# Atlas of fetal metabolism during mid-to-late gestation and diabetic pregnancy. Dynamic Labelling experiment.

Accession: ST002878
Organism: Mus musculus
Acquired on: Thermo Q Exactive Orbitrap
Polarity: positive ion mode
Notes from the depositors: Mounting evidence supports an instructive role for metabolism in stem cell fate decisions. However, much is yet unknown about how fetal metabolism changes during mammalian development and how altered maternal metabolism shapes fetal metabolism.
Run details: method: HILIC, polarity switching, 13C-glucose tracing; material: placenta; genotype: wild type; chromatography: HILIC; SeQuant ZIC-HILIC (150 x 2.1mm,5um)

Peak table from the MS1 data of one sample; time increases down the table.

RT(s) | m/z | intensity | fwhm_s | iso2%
122 | 230.139 | 2.7e4 | 10 | -
122 | 213.159 | 2.6e4 | 32 | -
122 | 147.080 | 2.3e4 | 42 | -
125 | 95.061 | 9.0e4 | 226 | -
125 | 190.107 | 7.0e4 | 26 | -
125 | 90.092 | 6.6e4 | 200 | -
125 | 300.289 | 6.5e4 | 29 | -
125 | 213.094 | 6.0e4 | 29 | -
125 | 186.123 | 5.2e4 | 54 | -
125 | 202.180 | 5.0e4 | 51 | -
125 | 105.034 | 5.0e4 | 32 | -
125 | 255.131 | 4.3e4 | 13 | -
125 | 210.110 | 4.1e4 | 10 | -
125 | 227.175 | 3.6e4 | 20 | -
125 | 126.091 | 3.0e4 | 23 | -
125 | 180.065 | 3.0e4 | 13 | -
125 | 423.182 | 2.3e4 | 19 | -
129 | 128.953 | 7.7e4 | 20 | -
129 | 194.117 | 5.1e4 | 60 | -
129 | 445.164 | 4.8e4 | 13 | -
129 | 86.060 | 4.6e4 | 51 | -
129 | 269.160 | 4.0e4 | 13 | -
129 | 111.056 | 2.1e4 | 145 | -
129 | 304.899 | 1.7e4 | 87 | -
129 | 109.076 | 1.6e4 | 90 | -
129 | 231.133 | 1.5e4 | 19 | -
129 | 212.111 | 1.5e4 | 23 | -
129 | 122.081 | 1.2e4 | 29 | -
129 | 183.113 | 1.1e4 | 19 | -
129 | 138.091 | 1.1e4 | 26 | -
132 | 205.064 | 1.0e5 | 29 | -
132 | 208.154 | 8.5e4 | 35 | -
132 | 168.123 | 4.7e4 | 23 | -
132 | 128.016 | 1.8e4 | 26 | -
132 | 206.139 | 1.3e4 | 23 | -
132 | 132.011 | 1.2e4 | 26 | -
132 | 182.092 | 9.6e3 | 13 | -
135 | 198.052 | 4.6e4 | 16 | -
135 | 222.052 | 2.5e4 | 13 | -
135 | 187.126 | 1.2e4 | 116 | -
135 | 173.092 | 7.9e3 | 26 | -
135 | 129.091 | 7.6e3 | 16 | -
138 | 130.086 | 5.7e4 | 45 | -
138 | 190.050 | 5.3e4 | 29 | -
138 | 112.051 | 3.9e4 | 22 | -
138 | 256.075 | 1.2e4 | 19 | -
138 | 130.032 | 1.2e4 | 48 | -
138 | 131.016 | 1.2e4 | 45 | -
138 | 110.060 | 8.6e3 | 103 | -
138 | 191.102 | 8.1e3 | 39 | -
142 | 176.037 | 8.2e4 | 51 | -
142 | 156.102 | 4.9e4 | 81 | -
142 | 143.081 | 2.7e4 | 26 | -
142 | 134.081 | 2.3e4 | 26 | -
142 | 247.107 | 1.7e4 | 29 | -
142 | 292.035 | 1.7e4 | 38 | -
142 | 509.183 | 1.7e4 | 19 | -
142 | 173.128 | 1.3e4 | 22 | -
142 | 402.069 | 1.2e4 | 19 | -
142 | 102.128 | 6.9e3 | 61 | -
145 | 136.062 | 8.5e4 | 26 | -
145 | 221.169 | 5.5e4 | 16 | -
145 | 102.037 | 1.3e4 | 45 | -
145 | 322.909 | 1.1e4 | 77 | -
145 | 296.098 | 9.1e3 | 26 | -
145 | 294.032 | 6.5e3 | 35 | -
145 | 132.065 | 6.0e3 | 23 | -
148 | 124.087 | 3.8e4 | 23 | -
148 | 228.030 | 1.5e4 | 48 | -
148 | 155.081 | 9.5e3 | 68 | -
148 | 212.127 | 6.6e3 | 29 | -
151 | 127.050 | 5.0e4 | 32 | -
151 | 125.071 | 4.2e4 | 29 | -
151 | 220.132 | 2.3e4 | 58 | -
151 | 127.087 | 9.5e3 | 119 | -
154 | 112.108 | 4.0e4 | 51 | -
154 | 161.092 | 2.3e4 | 58 | -
154 | 80.025 | 1.2e4 | 100 | -
154 | 108.045 | 7.4e3 | 22 | -
154 | 247.166 | 6.7e3 | 36 | -
154 | 294.206 | 5.7e3 | 25 | -
158 | 146.980 | 1.1e5 | 16 | -
158 | 154.050 | 7.0e4 | 29 | -
158 | 103.956 | 3.5e4 | 16 | -
158 | 119.060 | 3.2e4 | 16 | -
158 | 121.966 | 3.0e4 | 16 | -
158 | 79.042 | 2.8e4 | 13 | -
158 | 80.050 | 2.6e4 | 26 | -
158 | 96.045 | 1.9e4 | 19 | -
158 | 113.118 | 8.3e3 | 77 | -
161 | 136.039 | 6.6e4 | 26 | -
161 | 123.047 | 4.8e4 | 16 | -
161 | 123.064 | 3.8e4 | 13 | -
161 | 128.070 | 2.0e4 | 61 | -
161 | 405.199 | 1.9e4 | 122 | -
161 | 130.123 | 1.3e4 | 119 | -
161 | 130.065 | 1.2e4 | 61 | -
161 | 382.876 | 1.0e4 | 106 | -
161 | 515.986 | 9.2e3 | 61 | -
161 | 112.119 | 8.9e3 | 26 | -
